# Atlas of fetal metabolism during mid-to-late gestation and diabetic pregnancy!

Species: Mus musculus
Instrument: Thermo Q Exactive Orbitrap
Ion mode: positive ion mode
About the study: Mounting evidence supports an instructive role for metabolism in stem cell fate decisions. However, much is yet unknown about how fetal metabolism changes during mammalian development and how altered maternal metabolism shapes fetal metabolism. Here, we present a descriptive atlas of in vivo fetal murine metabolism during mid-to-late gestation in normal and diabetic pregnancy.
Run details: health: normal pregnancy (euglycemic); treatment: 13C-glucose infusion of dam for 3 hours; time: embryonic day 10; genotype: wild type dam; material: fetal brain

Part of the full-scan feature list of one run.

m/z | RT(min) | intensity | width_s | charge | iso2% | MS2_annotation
302.124 | 4.27 | 4.3e5 | 20 | 1 | - |
262.164 | 4.27 | 4.1e5 | 41 | 1 | - |
86.097 | 4.33 | 1.2e6 | 10 | - | - |
228.097 | 4.33 | 8.0e5 | 35 | 1 | 6 | C9H14N3O4+
88.076 | 4.33 | 5.4e5 | 19 | 1 | - |
298.185 | 4.33 | 4.7e5 | 22 | 1 | - |
137.045 | 4.38 | 3.6e6 | 29 | 1 | 1 |
343.188 | 4.38 | 5.1e5 | 41 | 1 | 3 |
168.076 | 4.38 | 4.9e5 | 35 | 1 | - |
132.085 | 4.38 | 4.5e5 | 22 | 1 | - |
132.142 | 4.38 | 4.0e5 | 22 | 1 | - |
144.101 | 4.43 | 2.3e6 | 25 | 1 | - | C7H14NO2+
268.139 | 4.43 | 1.3e6 | 29 | 1 | 2 |
219.097 | 4.43 | 9.9e5 | 35 | 1 | 12 | C8H15N2O5+
132.107 | 4.43 | 4.2e5 | 41 | - | - |
132.102 | 4.48 | 6.0e7 | 41 | 1 | - |
209.091 | 4.48 | 3.8e6 | 25 | 1 | - | Kynurenine, C10H12N2O3 [M+H]+
86.097 | 4.48 | 2.0e6 | 31 | - | - |
162.076 | 4.48 | 6.3e5 | 82 | 1 | 9 | C6H12NO4+
231.073 | 4.48 | 4.0e5 | 31 | 1 | - |
192.065 | 4.48 | 3.4e5 | 25 | 1 | - |
200.175 | 4.53 | 4.3e5 | 19 | 1 | - |
241.078 | 4.53 | 3.3e5 | 35 | 1 | 12 |
132.086 | 4.59 | 3.9e5 | 22 | - | - |
204.132 | 4.59 | 3.6e5 | 37 | - | - |
204.114 | 4.59 | 3.5e5 | 31 | - | - |
204.122 | 4.64 | 5.3e7 | 34 | 1 | 12 | C9H18NO4+
121.072 | 4.64 | 4.5e6 | 22 | 1 | - |
132.061 | 4.64 | 3.8e5 | 28 | - | - |
132.119 | 4.64 | 3.4e5 | 31 | 1 | - |
118.052 | 4.69 | 5.1e5 | 12 | - | - |
118.099 | 4.69 | 4.9e5 | 16 | - | - |
133.105 | 4.75 | 3.6e6 | 13 | 1 | - |
189.086 | 4.80 | 5.8e5 | 34 | - | - | Aceglutamide, C7H12N2O4 [M+H]+
118.077 | 4.80 | 4.5e5 | 16 | - | - |
118.095 | 4.80 | 4.0e5 | 25 | - | - |
118.086 | 4.85 | 1.7e8 | 31 | 1 | - |
119.089 | 4.85 | 9.1e6 | 31 | 1 | - |
150.058 | 4.90 | 3.5e7 | 28 | 1 | 4 | Methionine, C5H11NO2S [M+H]+
248.148 | 4.90 | 1.1e7 | 34 | 1 | 4 | CAR 4:0;O, C11H21NO5 [M+H]+
133.031 | 4.90 | 2.7e6 | 28 | 1 | 5 |
235.164 | 4.90 | 7.7e5 | 25 | 1 | - |
118.090 | 4.90 | 7.6e5 | 34 | 1 | 93 |
104.053 | 4.90 | 4.5e5 | 28 | 1 | - |
118.100 | 4.95 | 1.3e6 | 25 | 1 | - |
118.072 | 4.95 | 1.1e6 | 37 | 1 | - |
118.104 | 4.95 | 5.6e5 | 25 | - | - |
118.068 | 4.95 | 4.8e5 | 18 | 1 | - |
118.092 | 4.95 | 4.6e5 | 31 | 1 | 44 |
361.145 | 4.95 | 4.4e5 | 34 | 1 | 14 |
118.051 | 4.95 | 4.3e5 | 19 | 1 | - |
118.071 | 5.00 | 9.6e5 | 25 | 1 | - |
118.053 | 5.00 | 6.7e5 | 16 | - | - |
227.078 | 5.00 | 6.5e5 | 19 | 1 | - |
205.097 | 5.05 | 8.2e6 | 28 | 1 | - | C11H13N2O2+
118.101 | 5.05 | 1.1e6 | 15 | - | - |
118.120 | 5.05 | 5.6e5 | 18 | - | - |
409.185 | 5.05 | 4.8e5 | 22 | 1 | - |
188.070 | 5.10 | 3.1e6 | 28 | 1 | - |
416.183 | 5.10 | 5.1e5 | 25 | 1 | - |
148.060 | 5.16 | 6.4e5 | 31 | 1 | - |
157.060 | 5.21 | 6.6e5 | 25 | 1 | - |
405.141 | 5.21 | 4.2e5 | 22 | 1 | - |
201.052 | 5.26 | 2.8e6 | 25 | 1 | 1 |
138.055 | 5.26 | 1.2e6 | 25 | 1 | - | C7H8NO2+
223.033 | 5.26 | 6.0e5 | 31 | 1 | - |
315.157 | 5.26 | 3.5e5 | 25 | 1 | - |
134.117 | 5.32 | 2.0e6 | 28 | 1 | - |
148.096 | 5.37 | 1.4e6 | 28 | 1 | - |
72.081 | 5.37 | 5.4e5 | 9 | - | - |
175.071 | 5.37 | 5.0e5 | 25 | 1 | 9 |
244.092 | 5.42 | 4.0e6 | 25 | 1 | 3 |
112.051 | 5.42 | 1.3e6 | 28 | 1 | - |
487.177 | 5.42 | 9.3e5 | 22 | 1 | 10 |
318.130 | 5.42 | 8.2e5 | 19 | 1 | - |
104.071 | 5.47 | 2.1e6 | 47 | 1 | - |
118.120 | 5.47 | 3.4e5 | 19 | 1 | - |
329.173 | 5.52 | 5.8e5 | 25 | 1 | 5 |
118.100 | 5.52 | 4.6e5 | 16 | - | - |
173.092 | 5.58 | 6.9e5 | 22 | 1 | - |
282.119 | 5.58 | 4.9e5 | 25 | 1 | - |
378.131 | 5.58 | 3.3e5 | 28 | 1 | - |
130.086 | 5.63 | 2.5e6 | 22 | 1 | - | C6H12NO2+
117.074 | 5.63 | 7.5e5 | 13 | - | - |
152.056 | 5.63 | 7.0e5 | 25 | - | - |
118.073 | 5.63 | 3.6e5 | 25 | - | - |
118.083 | 5.63 | 3.4e5 | 19 | - | - |
170.092 | 5.68 | 4.8e6 | 94 | 1 | - | C7H12N3O2+
116.104 | 5.78 | 1.1e6 | 10 | 1 | - |
116.058 | 5.84 | 8.5e5 | 19 | - | - |
116.084 | 5.89 | 2.5e6 | 19 | 1 | - |
116.038 | 5.89 | 1.4e6 | 22 | 1 | - |
189.123 | 5.89 | 7.1e5 | 25 | 1 | - |
160.096 | 5.89 | 6.0e5 | 25 | 1 | - |
116.070 | 5.95 | 3.1e8 | 19 | 1 | 2 |
70.066 | 5.95 | 2.0e6 | 25 | - | - |
122.080 | 5.95 | 1.0e6 | 13 | - | - |
231.133 | 6.00 | 6.7e6 | 25 | 1 | 3 | C10H19N2O4+
116.066 | 6.00 | 3.2e6 | 25 | 1 | 5 |
116.104 | 6.00 | 1.7e6 | 22 | - | - |
117.068 | 6.00 | 1.2e6 | 22 | 1 | - |
116.086 | 6.00 | 1.1e6 | 34 | 1 | - |
116.062 | 6.00 | 8.0e5 | 25 | - | - |
133.060 | 6.00 | 7.0e5 | 31 | - | - |
136.075 | 6.00 | 6.0e5 | 22 | - | - |
250.050 | 6.00 | 3.6e5 | 31 | - | - |
182.081 | 6.05 | 8.8e6 | 25 | 1 | - | Tyrosine, C9H11NO3 [M+H]+
327.157 | 6.05 | 2.7e6 | 37 | 1 | 4 |
116.057 | 6.05 | 2.5e6 | 28 | 1 | - |
116.103 | 6.05 | 1.6e6 | 34 | - | - |
138.052 | 6.05 | 1.2e6 | 28 | - | - |
117.068 | 6.05 | 1.1e6 | 25 | - | - |
116.079 | 6.05 | 9.0e5 | 12 | - | - |
165.054 | 6.05 | 5.9e5 | 25 | - | - |
116.061 | 6.05 | 4.9e5 | 28 | - | - |
116.089 | 6.05 | 3.6e5 | 28 | 1 | - |
160.133 | 6.10 | 1.5e7 | 9 | - | - |
116.075 | 6.10 | 1.6e6 | 15 | 1 | - |
162.133 | 6.10 | 6.0e5 | 12 | - | - |
116.080 | 6.10 | 5.4e5 | 31 | - | - |
146.081 | 6.10 | 3.5e5 | 24 | - | - |
123.084 | 6.15 | 2.0e6 | 25 | - | - |
166.053 | 6.15 | 1.2e6 | 21 | - | - | Methionine sulfoxide, C5H11NO3S [M+H]+
162.100 | 6.15 | 3.9e5 | 25 | - | - |
162.104 | 6.20 | 1.9e6 | 25 | - | - |
162.166 | 6.20 | 1.7e6 | 12 | 1 | - |
162.097 | 6.20 | 6.0e5 | 22 | - | - |
251.140 | 6.20 | 5.5e5 | 22 | 1 | - |
122.116 | 6.20 | 3.4e5 | 25 | - | - |
122.081 | 6.25 | 5.0e7 | 22 | 1 | - |
162.119 | 6.25 | 2.5e6 | 25 | - | - |
162.088 | 6.25 | 2.2e6 | 15 | 1 | - |
162.058 | 6.25 | 1.8e6 | 15 | 1 | - |
162.117 | 6.25 | 1.6e6 | 25 | - | - |
197.089 | 6.25 | 8.6e5 | 19 | 1 | - |
162.169 | 6.25 | 8.5e5 | 12 | 1 | - |
162.121 | 6.25 | 8.4e5 | 25 | - | - |
162.112 | 6.30 | 3.5e8 | 25 | 1 | 1 | C7H16NO3+
160.133 | 6.30 | 4.4e7 | 22 | 1 | 5 |
333.168 | 6.30 | 4.7e6 | 28 | 1 | 5 |
123.084 | 6.30 | 2.1e6 | 25 | 1 | - |
163.109 | 6.30 | 1.3e6 | 25 | 1 | 13 |
122.066 | 6.30 | 3.5e5 | 22 | - | - |
175.107 | 6.35 | 7.1e6 | 25 | 1 | - |
146.117 | 6.35 | 5.4e6 | 22 | 1 | - | C7H16NO2+
162.090 | 6.35 | 1.8e6 | 25 | 1 | - |
162.056 | 6.35 | 1.0e6 | 25 | 1 | - |
162.102 | 6.35 | 7.8e5 | 25 | - | - |
385.127 | 6.35 | 6.3e5 | 25 | 1 | - | C14H20N6O5S [M+H]+
162.084 | 6.35 | 6.1e5 | 22 | - | - |
162.123 | 6.35 | 4.8e5 | 22 | - | - |
260.073 | 6.46 | 4.0e5 | 28 | - | - |
104.071 | 6.56 | 3.4e6 | 37 | - | - | C4H10NO2+
220.081 | 6.56 | 2.2e6 | 19 | 1 | - | C8H14NO6+
238.091 | 6.56 | 1.0e6 | 19 | 1 | - |
284.133 | 6.56 | 5.5e5 | 25 | 1 | - |
247.057 | 6.62 | 1.0e6 | 19 | 1 | - |
322.105 | 6.62 | 9.5e5 | 16 | 1 | - |
202.070 | 6.62 | 7.3e5 | 25 | 1 | 9 |
134.081 | 6.62 | 4.7e5 | 12 | - | - |
711.067 | 6.67 | 1.5e6 | 16 | 1 | - |
349.116 | 6.72 | 2.8e6 | 28 | 1 | 4 | C12H21N4O6S+
713.064 | 6.72 | 1.9e6 | 16 | 1 | 77 |
183.086 | 6.72 | 1.7e6 | 12 | 1 | 5 |
717.058 | 6.72 | 8.9e5 | 16 | 1 | 46 |
709.070 | 6.72 | 8.0e5 | 16 | - | - |
194.084 | 6.72 | 5.6e5 | 50 | 1 | 6 |
200.112 | 6.72 | 4.7e5 | 15 | 1 | - |
142.047 | 6.77 | 1.2e6 | 12 | - | - |
74.061 | 6.77 | 9.2e5 | 19 | 1 | - |
134.081 | 6.77 | 7.6e5 | 12 | 1 | - |
239.138 | 6.77 | 5.1e5 | 50 | 1 | - |
148.096 | 6.77 | 4.9e5 | 18 | 1 | - |
212.090 | 6.77 | 4.8e5 | 15 | - | - |
164.029 | 6.77 | 4.3e5 | 12 | - | - |
120.065 | 6.83 | 4.8e7 | 19 | 1 | 1 | C4H10NO3+
212.094 | 6.83 | 3.4e7 | 34 | 1 | 5 | C7H18NO4S+
102.055 | 6.83 | 2.9e6 | 19 | 1 | - |
121.069 | 6.83 | 2.1e6 | 19 | 1 | - |
290.133 | 6.83 | 8.6e5 | 22 | 1 | 3 |
191.102 | 6.83 | 7.9e5 | 19 | 1 | - |
234.076 | 6.83 | 7.8e5 | 16 | 1 | 9 |
205.068 | 6.83 | 6.7e5 | 12 | 1 | - |
229.117 | 6.83 | 6.0e5 | 37 | 1 | 10 |
263.073 | 6.87 | 7.7e5 | 12 | 1 | - |
331.152 | 6.87 | 7.5e5 | 16 | 1 | 5 |
333.167 | 6.87 | 5.7e5 | 19 | - | - |
219.047 | 6.87 | 5.1e5 | 16 | - | - |
276.190 | 6.87 | 4.9e5 | 16 | 1 | - |
132.065 | 7.03 | 4.0e6 | 13 | 1 | - |
245.079 | 7.03 | 8.5e5 | 19 | - | - |
336.086 | 7.03 | 6.6e5 | 16 | - | - |
247.139 | 7.03 | 4.2e5 | 19 | 1 | - |
143.048 | 7.08 | 4.1e6 | 12 | 1 | 4 |
362.082 | 7.08 | 9.3e5 | 21 | 1 | - |
258.120 | 7.08 | 7.1e5 | 18 | - | - |
170.057 | 7.08 | 5.1e5 | 22 | - | - |
258.109 | 7.14 | 2.0e8 | 18 | 1 | 1 |
284.105 | 7.14 | 9.2e5 | 18 | 1 | - |
167.048 | 7.14 | 6.5e5 | 21 | - | - |
